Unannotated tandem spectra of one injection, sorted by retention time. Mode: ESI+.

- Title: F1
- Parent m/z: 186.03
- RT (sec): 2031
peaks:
83.0864 (3)
88.0224 (29)
121.0089 (3)
130.9391 (2)
139.0188 (3)
163.0187 (96)
181.0293 (100)

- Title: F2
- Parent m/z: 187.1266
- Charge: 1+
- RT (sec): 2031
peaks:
83.0865 (18)
88.0225 (100)
106.8688 (2)
128.9546 (3)
130.9398 (4)
163.0189 (35)
164.0222 (3)
181.0296 (40)
182.0325 (4)
187.1272 (96)

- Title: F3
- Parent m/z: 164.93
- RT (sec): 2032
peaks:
55.9612 (5)
119.0195 (28)
142.0352 (74)
160.0458 (7)
164.9307 (100)

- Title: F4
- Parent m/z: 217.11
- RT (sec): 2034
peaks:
61.0661 (7)
75.0603 (7)
111.0451 (28)
155.0710 (35)
173.0819 (56)
217.1074 (100)

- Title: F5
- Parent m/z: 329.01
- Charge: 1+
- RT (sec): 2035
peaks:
51.9026 (2)
66.0031 (3)
85.9760 (3)
98.9851 (100)
141.9218 (3)
148.9086 (3)
174.9929 (32)
176.9903 (12)
187.2088 (3)
252.9979 (7)
288.0523 (3)

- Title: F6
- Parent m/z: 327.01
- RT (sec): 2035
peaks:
50.9083 (3)
51.0820 (3)
98.9851 (100)
103.0309 (3)
174.9928 (56)
245.0201 (4)
251.0004 (15)
324.7943 (4)

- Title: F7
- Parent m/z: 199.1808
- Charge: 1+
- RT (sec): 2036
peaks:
69.0710 (34)
72.0454 (3)
74.0975 (100)
100.0766 (29)
111.1176 (36)
154.1345 (3)
157.9750 (4)
175.9860 (21)
199.1813 (84)

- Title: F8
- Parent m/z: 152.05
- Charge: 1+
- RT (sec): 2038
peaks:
58.0662 (13)
59.0741 (19)
150.4045 (1)
152.0478 (100)

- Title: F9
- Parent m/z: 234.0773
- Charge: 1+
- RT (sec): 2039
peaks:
58.9484 (5)
68.9736 (7)
112.0742 (25)
128.9544 (42)
144.9932 (87)
154.9214 (5)
234.0769 (100)

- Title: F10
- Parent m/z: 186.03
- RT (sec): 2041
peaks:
83.0868 (2)
88.0224 (29)
139.0196 (4)
163.0187 (100)
181.0293 (93)

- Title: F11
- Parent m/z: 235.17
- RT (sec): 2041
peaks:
128.9541 (15)
144.9935 (9)
179.1068 (2)
235.1699 (100)

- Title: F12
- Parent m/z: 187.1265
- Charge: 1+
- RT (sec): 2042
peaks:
83.0866 (17)
85.1115 (2)
88.0225 (91)
105.0489 (3)
128.9545 (4)
130.9389 (4)
163.0186 (33)
164.0223 (3)
181.0295 (31)
182.0336 (3)
187.1270 (100)

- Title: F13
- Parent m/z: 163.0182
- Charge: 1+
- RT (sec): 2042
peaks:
105.0344 (39)
105.0404 (5)
139.0190 (10)
163.0189 (100)

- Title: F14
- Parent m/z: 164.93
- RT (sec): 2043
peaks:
62.9828 (7)
83.0755 (6)
119.0198 (38)
123.0452 (7)
124.0250 (8)
142.0355 (71)
160.0460 (9)
164.9307 (100)

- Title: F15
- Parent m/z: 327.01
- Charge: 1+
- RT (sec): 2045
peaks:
98.9850 (100)
174.9928 (53)
190.7793 (3)
221.9250 (4)
250.9997 (23)

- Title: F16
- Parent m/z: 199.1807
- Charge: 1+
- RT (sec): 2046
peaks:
69.0709 (36)
72.0455 (2)
74.0974 (100)
83.0864 (2)
100.0765 (26)
111.1175 (33)
116.9725 (4)
154.1344 (3)
175.9858 (15)
178.2060 (3)
192.1082 (2)
199.1814 (78)

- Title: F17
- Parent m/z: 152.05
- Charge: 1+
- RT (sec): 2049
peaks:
58.0663 (13)
59.0741 (18)
93.0706 (1)
152.0478 (100)

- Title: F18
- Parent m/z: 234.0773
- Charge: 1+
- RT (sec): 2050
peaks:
102.8546 (7)
112.0744 (16)
128.9541 (45)
144.9938 (90)
205.1232 (12)
229.1048 (7)
234.0774 (100)

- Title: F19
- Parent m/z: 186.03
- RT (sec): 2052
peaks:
88.0225 (27)
105.0490 (2)
163.0187 (99)
181.0294 (100)

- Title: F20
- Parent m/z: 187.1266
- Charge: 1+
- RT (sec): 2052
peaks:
57.0711 (3)
83.0865 (15)
88.0224 (100)
130.9391 (4)
142.0686 (3)
163.0187 (37)
164.0222 (3)
181.0293 (32)
182.0321 (3)
187.1272 (91)

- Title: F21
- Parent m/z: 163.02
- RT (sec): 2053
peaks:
62.8981 (4)
77.9095 (4)
99.0733 (3)
105.0341 (33)
121.0086 (6)
136.1158 (3)
139.0190 (17)
163.0186 (100)

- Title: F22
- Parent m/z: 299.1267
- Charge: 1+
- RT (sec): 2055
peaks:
130.9391 (38)
153.0138 (11)
187.0018 (100)
217.0863 (6)
243.0650 (13)

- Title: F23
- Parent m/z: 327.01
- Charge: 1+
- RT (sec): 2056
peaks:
54.0227 (3)
68.0866 (3)
80.0320 (3)
98.9850 (100)
163.8742 (3)
174.9927 (44)
251.0009 (19)

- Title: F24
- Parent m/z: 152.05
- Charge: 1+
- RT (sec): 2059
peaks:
58.0663 (11)
59.0740 (19)
70.0515 (1)
89.0849 (1)
117.9932 (1)
146.0985 (1)
152.0478 (100)

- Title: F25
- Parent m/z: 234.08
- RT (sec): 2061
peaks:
71.1048 (4)
112.0742 (17)
123.9609 (5)
128.9546 (34)
144.9936 (73)
149.0613 (6)
205.1243 (6)
234.0776 (100)

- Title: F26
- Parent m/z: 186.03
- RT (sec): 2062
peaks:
88.0224 (29)
130.9392 (3)
139.0182 (3)
163.0187 (88)
164.0223 (3)
181.0294 (100)

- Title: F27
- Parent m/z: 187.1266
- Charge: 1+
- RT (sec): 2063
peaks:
53.0340 (2)
83.0866 (16)
88.0225 (93)
105.0494 (2)
121.0082 (3)
130.9393 (3)
163.0190 (37)
164.0222 (8)
181.0297 (30)
182.0331 (8)
187.1272 (100)

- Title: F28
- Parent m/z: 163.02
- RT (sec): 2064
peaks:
105.0344 (33)
121.0081 (7)
125.1487 (4)
139.0188 (7)
147.0554 (4)
160.9949 (4)
163.0189 (100)

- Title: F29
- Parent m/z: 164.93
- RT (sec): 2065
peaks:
51.0298 (5)
61.9751 (5)
62.9829 (8)
73.8772 (6)
119.0195 (30)
142.0358 (74)
156.1489 (6)
164.9306 (100)

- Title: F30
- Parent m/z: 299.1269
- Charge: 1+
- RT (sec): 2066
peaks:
63.0829 (5)
126.9276 (5)
130.9392 (36)
150.9033 (5)
153.0142 (10)
187.0018 (100)
243.0637 (7)
290.8603 (5)

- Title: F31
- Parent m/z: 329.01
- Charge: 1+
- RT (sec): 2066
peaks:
98.9850 (100)
174.9928 (29)
176.9900 (14)
244.0434 (3)
252.9974 (7)
297.1451 (3)
329.0069 (4)

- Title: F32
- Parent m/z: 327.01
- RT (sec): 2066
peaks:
98.9849 (100)
174.9927 (60)
225.2859 (4)
251.0010 (18)

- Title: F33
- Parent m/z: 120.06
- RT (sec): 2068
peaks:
54.9230 (3)
120.0562 (100)

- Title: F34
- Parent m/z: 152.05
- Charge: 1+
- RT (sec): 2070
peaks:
58.0663 (15)
59.0741 (16)
60.0777 (1)
152.0478 (100)

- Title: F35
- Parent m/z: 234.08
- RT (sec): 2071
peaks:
62.9335 (4)
70.0436 (4)
88.0438 (4)
112.0741 (24)
128.9539 (12)
144.9935 (75)
205.2494 (5)
234.0774 (100)

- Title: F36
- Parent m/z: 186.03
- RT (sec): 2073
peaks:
83.0865 (3)
88.0224 (27)
130.9391 (3)
139.0186 (3)
163.0186 (98)
181.0292 (100)

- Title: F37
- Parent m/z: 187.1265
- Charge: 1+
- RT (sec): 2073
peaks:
83.0866 (15)
88.0225 (100)
121.0083 (4)
128.9540 (3)
130.9391 (5)
142.0689 (3)
163.0188 (31)
164.0219 (5)
181.0290 (32)
182.0326 (4)
187.1270 (87)

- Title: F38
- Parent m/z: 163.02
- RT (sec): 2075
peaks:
58.9145 (3)
105.0347 (33)
121.0084 (5)
128.8510 (5)
139.0182 (8)
163.0186 (100)

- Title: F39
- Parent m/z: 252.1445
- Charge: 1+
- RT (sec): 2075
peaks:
55.9498 (2)
71.0462 (2)
84.9910 (2)
90.0152 (2)
98.9849 (41)
104.1077 (32)
132.1025 (5)
174.9929 (4)
176.9881 (2)
223.9783 (3)
225.1567 (2)
252.1448 (100)

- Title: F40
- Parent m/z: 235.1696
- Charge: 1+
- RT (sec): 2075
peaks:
54.0269 (2)
57.0711 (4)
61.9852 (2)
128.9543 (14)
144.9935 (11)
179.1075 (5)
183.8238 (3)
204.2034 (3)
235.1700 (100)

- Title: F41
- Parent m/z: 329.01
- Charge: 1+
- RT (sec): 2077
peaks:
70.0045 (3)
98.9849 (100)
147.8378 (3)
150.1454 (3)
174.9930 (28)
176.9896 (14)
212.8262 (3)
220.9422 (4)
247.8734 (3)
250.9999 (3)
274.0349 (3)
294.9221 (3)

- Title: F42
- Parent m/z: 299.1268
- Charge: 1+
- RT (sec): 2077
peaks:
55.9976 (5)
68.9845 (6)
75.9059 (5)
94.0853 (6)
103.0140 (5)
130.9395 (57)
132.0471 (5)
153.0136 (9)
187.0019 (100)
243.0646 (24)

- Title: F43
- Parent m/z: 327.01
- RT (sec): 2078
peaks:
61.0711 (3)
98.9851 (100)
174.9929 (72)
202.8322 (4)
251.0011 (26)

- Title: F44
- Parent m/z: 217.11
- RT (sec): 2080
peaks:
149.8590 (7)
155.0712 (51)
173.0814 (55)
200.1040 (9)
212.8296 (7)
217.1074 (100)

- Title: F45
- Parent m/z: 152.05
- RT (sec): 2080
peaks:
56.8999 (1)
58.0662 (14)
59.0741 (19)
61.9019 (1)
91.1295 (1)
94.9715 (1)
114.9961 (1)
134.0600 (1)
152.0479 (100)

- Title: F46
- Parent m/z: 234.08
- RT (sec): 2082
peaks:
88.0222 (8)
112.0743 (20)
116.0366 (6)
128.9542 (25)
144.9933 (73)
234.0774 (100)

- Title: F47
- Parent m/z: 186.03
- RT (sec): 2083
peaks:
83.0866 (6)
88.0225 (30)
130.9392 (2)
142.0695 (2)
163.0188 (93)
181.0294 (100)
182.0328 (2)

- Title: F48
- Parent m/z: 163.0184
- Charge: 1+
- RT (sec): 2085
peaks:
58.9154 (3)
86.9249 (3)
105.0344 (29)
121.0075 (4)
139.0193 (6)
163.0187 (100)

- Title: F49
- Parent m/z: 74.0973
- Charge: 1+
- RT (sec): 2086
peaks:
67.4019 (1)
74.0975 (100)

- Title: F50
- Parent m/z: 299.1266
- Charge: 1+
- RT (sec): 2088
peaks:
91.0118 (6)
130.9392 (50)
153.0138 (11)
187.0020 (100)
213.9554 (7)
222.1526 (6)

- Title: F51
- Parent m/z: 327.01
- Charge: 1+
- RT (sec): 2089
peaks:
70.0147 (4)
98.9851 (100)
115.0964 (4)
174.9930 (50)
244.9328 (3)
251.0006 (20)

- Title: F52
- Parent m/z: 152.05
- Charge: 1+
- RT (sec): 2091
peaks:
58.0663 (13)
59.0741 (20)
93.0710 (2)
152.0480 (100)

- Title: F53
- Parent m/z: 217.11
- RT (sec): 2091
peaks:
75.9073 (6)
111.0447 (16)
155.0712 (56)
173.0815 (60)
217.1074 (100)

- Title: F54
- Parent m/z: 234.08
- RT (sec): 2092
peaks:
88.0226 (8)
112.0742 (12)
128.9541 (33)
144.9935 (80)
234.0775 (100)

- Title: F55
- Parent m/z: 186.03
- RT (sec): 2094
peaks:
83.0865 (4)
88.0225 (31)
121.0081 (2)
139.0192 (3)
145.0087 (2)
163.0187 (100)
164.0227 (2)
181.0293 (93)
182.0320 (2)

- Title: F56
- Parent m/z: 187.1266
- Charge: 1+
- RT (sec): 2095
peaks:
68.9489 (2)
83.0865 (10)
88.0225 (100)
89.1108 (2)
130.9393 (5)
142.0688 (4)
153.9744 (2)
163.0188 (25)
164.0216 (5)
181.0294 (36)
182.0324 (9)
187.1271 (98)

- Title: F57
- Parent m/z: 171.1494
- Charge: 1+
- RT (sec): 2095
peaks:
72.0454 (23)
83.0865 (7)
89.0719 (57)
171.1499 (100)

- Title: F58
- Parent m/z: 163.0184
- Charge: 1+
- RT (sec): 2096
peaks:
105.0344 (42)
107.0856 (5)
121.0087 (6)
139.0184 (5)
163.0188 (100)

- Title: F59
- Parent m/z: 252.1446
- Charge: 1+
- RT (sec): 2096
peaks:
57.2897 (2)
62.8801 (2)
65.5840 (2)
71.1087 (2)
71.3173 (2)
72.7923 (2)
73.7287 (2)
98.9850 (43)
104.1077 (34)
110.6687 (3)
154.5953 (3)
169.6789 (3)
243.5134 (3)
252.1449 (100)

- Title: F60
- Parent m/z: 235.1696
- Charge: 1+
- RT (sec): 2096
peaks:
99.8568 (3)
128.9539 (19)
130.9973 (4)
144.9937 (15)
179.1070 (5)
235.1701 (100)

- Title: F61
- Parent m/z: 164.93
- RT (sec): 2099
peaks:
50.9697 (5)
62.9829 (7)
109.8773 (6)
119.0197 (24)
142.0355 (64)
160.0463 (7)
164.9311 (100)

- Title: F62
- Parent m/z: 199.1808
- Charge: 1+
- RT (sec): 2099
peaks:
69.0710 (23)
74.0975 (100)
83.0865 (2)
95.0614 (4)
100.0765 (27)
109.0829 (2)
111.1175 (32)
154.1345 (3)
157.9750 (3)
175.9856 (16)
199.1814 (71)

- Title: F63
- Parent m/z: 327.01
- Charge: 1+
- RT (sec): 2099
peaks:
63.8987 (3)
98.9851 (100)
174.9931 (49)
176.1690 (3)
244.9324 (3)
251.0008 (7)

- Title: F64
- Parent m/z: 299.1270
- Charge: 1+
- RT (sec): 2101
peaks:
57.0713 (4)
130.9391 (38)
139.9466 (5)
187.0019 (100)
243.0647 (21)

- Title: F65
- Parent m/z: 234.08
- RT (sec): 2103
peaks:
112.0741 (14)
128.9543 (40)
129.1415 (7)
144.9942 (60)
149.0609 (9)
179.1064 (9)
205.1234 (11)
213.0924 (8)
234.0778 (100)

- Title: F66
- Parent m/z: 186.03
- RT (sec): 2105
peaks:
83.0866 (3)
88.0224 (35)
130.9391 (2)
139.0189 (4)
145.0090 (2)
146.0210 (2)
163.0187 (100)
181.0293 (98)
182.0332 (3)

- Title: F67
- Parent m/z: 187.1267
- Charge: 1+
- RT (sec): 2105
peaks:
54.0037 (2)
83.0864 (18)
88.0225 (95)
128.9547 (3)
130.9390 (4)
142.0694 (4)
163.0188 (27)
164.0229 (5)
168.1830 (2)
181.0294 (31)
182.0334 (3)
187.1270 (100)

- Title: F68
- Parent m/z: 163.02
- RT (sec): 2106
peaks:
94.0965 (4)
105.0342 (39)
137.8785 (5)
139.0192 (9)
163.0188 (100)

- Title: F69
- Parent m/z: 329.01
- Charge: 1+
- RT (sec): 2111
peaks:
98.9850 (100)
170.8748 (3)
174.9926 (31)
176.9898 (13)
197.0548 (3)
250.9996 (5)
252.9986 (6)

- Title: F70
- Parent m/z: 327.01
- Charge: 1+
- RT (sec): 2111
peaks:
88.8674 (3)
98.9851 (100)
107.0557 (3)
174.9927 (55)
251.0015 (19)
258.7808 (3)

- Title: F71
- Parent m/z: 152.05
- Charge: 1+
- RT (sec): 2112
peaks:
58.0663 (14)
59.0741 (19)
145.5282 (1)
152.0479 (100)

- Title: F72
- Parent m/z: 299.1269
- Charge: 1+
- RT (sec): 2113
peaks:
72.0895 (4)
83.0666 (4)
85.9700 (5)
91.0583 (4)
130.9387 (39)
153.0134 (6)
168.9176 (5)
187.0017 (100)
243.0642 (17)
284.7066 (5)

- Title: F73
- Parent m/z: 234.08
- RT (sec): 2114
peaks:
62.0427 (6)
63.0004 (6)
70.0990 (6)
77.1126 (6)
112.0741 (25)
128.9540 (27)
144.9938 (79)
206.1198 (7)
230.8206 (7)
234.0775 (100)

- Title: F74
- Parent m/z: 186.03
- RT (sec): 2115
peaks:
83.0868 (3)
88.0225 (27)
130.9394 (2)
138.0556 (2)
139.0187 (3)
145.0087 (3)
163.0188 (100)
164.0224 (3)
181.0295 (99)

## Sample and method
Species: Paenibacillus_sp
MS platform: Q Exactive
Preparation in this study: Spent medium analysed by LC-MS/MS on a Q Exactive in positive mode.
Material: spent medium
Treatment: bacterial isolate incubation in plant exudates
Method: Q Exactive, positive mode, LC-MS/MS
Strain: URHA0014
Study: Avena isolates exudates uptake
